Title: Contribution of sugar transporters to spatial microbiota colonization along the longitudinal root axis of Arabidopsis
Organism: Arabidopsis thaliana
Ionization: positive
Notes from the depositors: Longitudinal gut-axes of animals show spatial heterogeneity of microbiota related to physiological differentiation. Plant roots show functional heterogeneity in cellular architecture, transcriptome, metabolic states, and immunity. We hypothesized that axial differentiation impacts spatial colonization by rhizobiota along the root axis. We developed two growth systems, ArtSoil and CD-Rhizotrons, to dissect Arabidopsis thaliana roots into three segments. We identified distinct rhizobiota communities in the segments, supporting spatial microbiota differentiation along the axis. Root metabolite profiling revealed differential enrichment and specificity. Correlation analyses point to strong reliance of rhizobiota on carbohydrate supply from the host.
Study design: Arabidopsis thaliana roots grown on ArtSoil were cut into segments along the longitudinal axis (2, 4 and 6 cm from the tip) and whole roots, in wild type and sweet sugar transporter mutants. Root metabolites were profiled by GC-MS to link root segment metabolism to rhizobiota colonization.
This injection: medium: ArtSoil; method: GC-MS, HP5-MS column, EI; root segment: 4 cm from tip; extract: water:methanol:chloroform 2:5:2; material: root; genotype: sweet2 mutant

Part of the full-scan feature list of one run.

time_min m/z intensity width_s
15.63 269.2 2.6e4 2
15.63 116.0 2.0e4 2
15.63 97.1 1.7e4 2
15.63 83.1 1.7e4 2
15.63 187.1 1.7e4 2
15.63 95.1 1.6e4 2
15.63 185.1 1.5e4 2
15.63 81.1 1.5e4 2
15.63 98.1 1.4e4 2
15.63 134.0 1.2e4 2
15.63 313.3 4.8e5 2
15.63 328.3 4.6e4 2
15.63 243.1 1.5e4 2
15.63 159.1 1.4e4 2
15.63 143.0 1.2e4 2
15.94 189.1 1.1e4 3
15.94 259.1 2.3e4 2
16.00 159.0 2.2e4 2
16.00 243.1 1.8e4 2
16.00 258.1 6.1e4 2
16.05 218.1 1.2e4 2
16.10 217.1 1.8e4 8
16.10 361.2 1.1e4 2
16.12 204.1 2.5e4 2
16.24 204.1 2.5e4 3
16.24 73.1 7.2e4 2
16.24 305.1 1.2e5 2
16.24 217.1 1.1e5 2
16.24 318.1 6.2e4 2
16.24 191.1 5.7e4 2
16.24 265.1 2.8e4 2
16.24 319.1 2.6e4 2
16.24 129.0 1.3e4 2
16.24 320.1 1.2e4 2
16.24 133.0 1.2e4 3
16.24 433.2 1.1e4 2
16.24 103.0 1.0e4 2
16.25 432.2 1.3e4 2
16.25 221.1 1.2e4 3
16.26 355.1 1.6e4 2
16.44 319.2 1.8e4 2
16.44 205.1 1.1e4 2
16.91 314.3 1.3e4 2
16.96 333.1 1.9e4 2
17.05 341.3 6.1e5 2
17.05 117.0 4.7e5 2
17.05 132.0 2.7e5 2
17.05 73.1 2.4e5 2
17.05 129.0 1.9e5 2
17.05 75.0 1.9e5 2
17.05 145.1 1.9e5 2
17.05 356.3 8.5e4 2
17.05 131.0 7.2e4 2
17.05 201.1 6.9e4 2
17.05 133.0 6.3e4 2
17.05 69.1 4.0e4 2
17.05 313.2 3.8e4 2
17.05 297.3 3.4e4 2
17.05 83.1 2.5e4 2
17.05 97.1 2.4e4 2
17.05 116.1 2.4e4 2
17.05 257.2 2.4e4 2
17.05 187.1 2.3e4 2
17.05 185.1 2.3e4 2
17.05 95.1 2.1e4 2
17.05 159.1 2.0e4 2
17.05 98.1 1.9e4 2
17.05 143.1 1.8e4 2
17.05 81.1 1.7e4 2
17.05 71.1 1.6e4 2
17.05 134.0 1.6e4 2
17.05 171.1 1.5e4 2
17.05 67.0 1.4e4 2
17.05 111.1 1.4e4 2
17.05 72.1 1.1e4 2
17.05 271.2 1.1e4 2
17.05 84.1 1.1e4 2
17.05 85.1 1.0e4 2
17.05 109.1 1.0e4 2
17.09 299.1 3.2e4 2
17.09 227.0 2.6e4 2
17.09 315.1 1.9e4 2
17.09 211.0 1.9e4 2
17.09 243.1 1.6e4 3
17.09 191.1 1.2e4 3
17.12 414.2 1.2e5 1
17.12 242.1 3.6e4 2
17.12 156.1 2.3e4 2
17.12 183.1 1.8e4 2
17.12 325.1 1.6e4 2
17.12 128.1 1.6e4 2
17.20 333.1 2.1e4 2
17.29 355.1 1.5e4 2
17.29 281.0 1.1e4 2
17.29 429.1 1.5e4 2
17.29 221.1 1.2e4 2
17.38 218.1 1.1e4 2
17.91 387.1 1.5e4 2
17.92 299.1 1.8e4 2
18.24 281.0 1.8e4 2
18.24 221.1 1.7e4 2
18.24 429.1 1.5e4 2
18.24 355.1 1.5e4 2
18.56 318.1 1.1e4 2
19.01 204.1 3.3e4 2
19.11 361.2 1.3e4 2
19.11 217.1 1.2e4 2
19.13 73.1 3.3e4 3
19.13 221.1 2.7e4 2
19.13 281.0 2.7e4 2
19.13 429.1 1.8e4 2
19.13 355.1 3.6e4 2
19.51 186.1 2.2e4 2
19.96 103.1 7.4e4 2
19.96 204.1 3.5e4 2
19.96 189.0 2.5e4 2
19.96 149.0 2.5e4 2
19.96 361.2 9.7e5 2
19.96 217.1 3.2e5 2
19.96 73.1 2.6e5 2
19.96 437.2 1.5e5 2
19.96 271.1 1.2e5 2
19.96 169.1 1.0e5 2
19.96 243.1 6.9e4 2
19.96 129.0 6.7e4 2
19.96 451.2 6.3e4 2
19.96 319.2 5.5e4 2
19.96 221.1 5.5e4 2
19.96 191.1 5.3e4 2
19.96 205.1 2.9e4 2
19.96 331.1 2.7e4 2
19.96 230.1 2.5e4 2
19.96 320.1 2.2e4 2
19.96 133.0 2.1e4 2
19.96 257.1 2.0e4 2
19.96 117.0 1.8e4 2
19.96 229.1 1.8e4 2
19.96 231.1 1.7e4 2
19.96 157.1 1.7e4 2
19.96 143.0 1.3e4 2
19.96 305.1 1.3e4 2
19.96 259.1 1.2e4 2
19.96 155.0 1.1e4 2
19.96 321.1 1.1e4 2
19.96 203.0 1.1e4 2
19.96 355.1 5.7e4 2
19.96 429.1 4.3e4 2
19.96 281.0 3.9e4 2
19.96 295.1 1.5e4 2
19.96 431.1 1.4e4 2
19.96 503.1 1.1e4 2
19.97 341.0 1.2e4 2
20.01 239.2 1.3e4 2
20.10 239.2 1.8e4 2
20.11 204.1 2.6e4 2
20.11 217.1 1.4e4 2
20.57 185.1 3.8e4 2
20.67 204.1 1.8e4 2
20.67 217.1 1.1e4 2
20.67 361.2 1.4e4 2
20.74 281.0 4.3e4 2
20.74 73.1 4.1e4 3
20.74 431.1 1.1e4 2
20.74 221.1 4.6e4 2
20.74 355.1 4.2e4 2
20.74 429.1 3.5e4 2
20.74 295.1 1.4e4 2
20.74 503.2 1.3e4 2
20.74 341.0 1.1e4 2
21.12 267.2 1.9e4 2
21.19 201.1 1.3e4 3
21.20 267.2 2.2e4 3
21.20 341.2 1.1e4 3
21.47 355.1 4.4e4 2
21.47 221.1 4.1e4 2
21.47 295.1 1.5e4 2
21.47 341.0 1.2e4 2
21.47 281.0 4.2e4 2
21.47 429.1 3.0e4 2
21.47 503.2 1.3e4 2
21.61 204.1 1.6e4 3
21.63 217.1 1.5e4 2
21.94 73.1 4.1e4 2
21.94 129.0 1.0e4 2
21.95 324.1 2.8e4 2
21.95 217.1 2.7e4 2
21.95 361.2 2.6e4 2
21.95 169.0 1.1e4 2
21.99 204.1 1.0e5 2
21.99 191.0 2.4e4 2
22.15 221.1 3.7e4 2
22.15 282.0 1.2e4 3
22.15 355.1 3.9e4 2
22.15 429.1 2.6e4 2
22.15 295.1 1.3e4 2
22.15 341.0 1.2e4 2
22.75 217.1 1.2e4 4
22.88 221.1 2.6e4 2
22.88 355.1 2.6e4 2
22.88 429.1 1.9e4 2
